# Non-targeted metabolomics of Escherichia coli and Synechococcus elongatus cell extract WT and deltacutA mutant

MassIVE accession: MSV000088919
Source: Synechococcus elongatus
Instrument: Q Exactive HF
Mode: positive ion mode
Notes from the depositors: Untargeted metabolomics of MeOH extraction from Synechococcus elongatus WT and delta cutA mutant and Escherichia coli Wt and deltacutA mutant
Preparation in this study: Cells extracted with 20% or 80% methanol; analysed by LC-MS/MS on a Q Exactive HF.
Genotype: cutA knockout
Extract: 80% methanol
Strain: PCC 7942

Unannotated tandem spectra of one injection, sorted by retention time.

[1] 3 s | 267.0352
m/z                relative abundance
73.0474            100
91.0578            84
229.0014           35
252.9829           26
265.0194           23
267.0347           20
227.0223           13
251.0047           7
211.0270           6
225.0419           5
247.0124           5
248.9875           4
114.0731           4

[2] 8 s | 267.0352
m/z                relative abundance
73.0473            100
91.0577            89
229.0013           36
252.9831           28
265.0194           20
267.0349           20
227.0221           10
251.0045           8
211.0266           6
248.9879           5
225.0421           5
247.0124           5
114.0734           4
61.0111            4

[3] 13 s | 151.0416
m/z                relative abundance
151.0415           100
100.9357           83
93.0545            57
109.0653           57
109.1009           44
95.0855            43
73.0474            39
135.9600           34
91.0574            33

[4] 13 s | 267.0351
m/z                relative abundance
73.0473            100
91.0578            89
229.0012           40
252.9831           27
265.0195           25
267.0349           21
227.0223           13
251.0041           8
211.0267           6
225.0424           6
247.0113           5
248.9877           5
114.0733           5
240.9462           4
223.0273           3

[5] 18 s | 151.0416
m/z                relative abundance
151.0417           100
100.9355           96
95.0856            74
109.1013           51
93.0543            42
81.0701            35
73.0470            33
75.0265            33
109.0652           32

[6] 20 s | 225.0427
m/z                relative abundance
225.0425           100
115.0366           11
168.9806           8
188.9602           7
110.0715           7
73.0483            5
70.0660            5
93.0913            5
106.9121           4
91.0787            4

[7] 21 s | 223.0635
m/z                relative abundance
149.0120           100
131.0014           42
223.0655           31
167.0222           27
209.0114           23
91.0575            21
56.9654            18
73.0471            15
207.0332           14
166.0480           7
112.9907           6
93.0544            5
100.9909           5

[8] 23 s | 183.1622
m/z                relative abundance
74.0969            100
164.9843           22
152.9399           10
120.9139           10
90.9036            8
108.9140           8
57.0705            8
138.9240           7
116.9661           7
134.9295           5
126.9246           5
146.9741           4
170.9763           4

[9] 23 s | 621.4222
m/z                relative abundance
74.0970            100
183.1621           51
216.8692           15
185.1595           13
216.8964           11
147.1857           9
303.3334           6
474.1349           4
490.3787           4
397.9950           4
289.9016           3
150.9946           3

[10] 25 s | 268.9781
m/z                relative abundance
268.9772           100
177.0063           4
91.0577            3
73.0471            3
131.0015           3
149.0117           3
62.0873            2
89.8793            2

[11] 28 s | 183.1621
m/z                relative abundance
74.0969            100
164.9844           24
152.9400           12
57.0706            10
90.9038            9
120.9140           9
108.9142           7
116.9663           7
138.9243           7
134.9290           7
146.9734           6
126.9245           5

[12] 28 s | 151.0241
m/z                relative abundance
133.0344           100
151.0238           84
81.0702            56
95.0857            53
109.0648           33
105.0700           32
123.0803           31
103.0243           30
67.0546            28
109.1010           26

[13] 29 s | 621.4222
m/z                relative abundance
74.0970            100
183.1623           50
185.1594           14
147.1852           10
303.3307           6
224.2365           3

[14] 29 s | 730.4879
m/z                relative abundance
74.0970            100
183.1622           92
218.1577           16
185.1594           15
147.1862           12
303.3460           5
505.2034           4
354.1959           4
471.8131           4
338.3456           4

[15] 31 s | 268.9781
m/z                relative abundance
268.9774           100
177.0065           5
149.0117           3
73.0471            2
138.1733           2

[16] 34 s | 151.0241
m/z                relative abundance
151.0241           100
133.0345           86
81.0702            36
105.0702           34
109.0652           34
103.0243           32
95.0855            32
67.0547            31

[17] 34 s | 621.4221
m/z                relative abundance
74.0970            100
183.1620           51
185.1591           14
147.1856           9

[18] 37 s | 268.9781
m/z                relative abundance
268.9774           100
177.0070           4
149.0122           4
131.0008           2
195.0152           2
171.9402           2

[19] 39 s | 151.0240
m/z                relative abundance
151.0239           100
133.0347           87
81.0705            41
95.0498            40
123.0805           30
116.8621           27
67.0549            25
64.0656            25
77.9883            23
63.0534            20

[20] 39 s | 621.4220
m/z                relative abundance
74.0970            100
183.1621           62
185.1593           17
147.1858           12
338.3921           4
448.7355           4
601.0630           4
347.1625           3
321.7708           3

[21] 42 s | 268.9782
m/z                relative abundance
268.9774           100
177.0065           6
149.0118           5
224.2622           3
253.9553           3
131.0016           2
107.8894           2
73.0472            2
101.9814           2

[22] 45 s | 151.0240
m/z                relative abundance
133.0346           100
103.0244           26
151.0237           13
121.0346           12
85.0137            9
128.0193           7
88.9641            6
115.0242           5
100.0242           4
112.9849           4
109.1013           4
95.0854            3
109.0644           3

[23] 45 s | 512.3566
m/z                relative abundance
74.0969            100
216.7599           49
183.1622           25
185.1584           11
147.1859           9
303.3105           7
303.3417           7
92.8672            5

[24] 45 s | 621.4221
m/z                relative abundance
74.0969            100
183.1620           60
147.1859           12
185.1594           12
303.3399           5
271.9279           3

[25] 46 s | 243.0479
m/z                relative abundance
207.0712           100
169.0111           63
151.0007           62
133.0344           38
159.0499           19
168.9801           12
177.0612           10
151.0448           9
210.9916           9
192.0268           6
189.0605           5
152.9849           4
180.9795           4
171.0497           3

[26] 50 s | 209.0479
m/z                relative abundance
209.0484           100
186.0617           91

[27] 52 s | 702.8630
m/z                relative abundance
226.9512           100
90.9770            72
158.9639           60
362.9253           5

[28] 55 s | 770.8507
m/z                relative abundance
226.9512           100
90.9772            53
158.9641           49
112.8959           20
122.9247           13
106.9510           10
362.9253           9
98.9195            9
114.8934           8
96.9223            7
304.8957           6
234.8933           6
242.9237           5
689.0401           3
182.9533           3

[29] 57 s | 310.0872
m/z                relative abundance
150.0137           100
310.0868           57
120.0033           25
220.0909           5
62.9823            5
149.0185           5

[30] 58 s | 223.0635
m/z                relative abundance
164.9299           100
223.0635           44
209.0116           26
91.0576            15
73.0472            14
207.0330           12
84.0448            7
178.9909           6
221.1322           5
71.9825            5
93.0546            4
155.0249           3
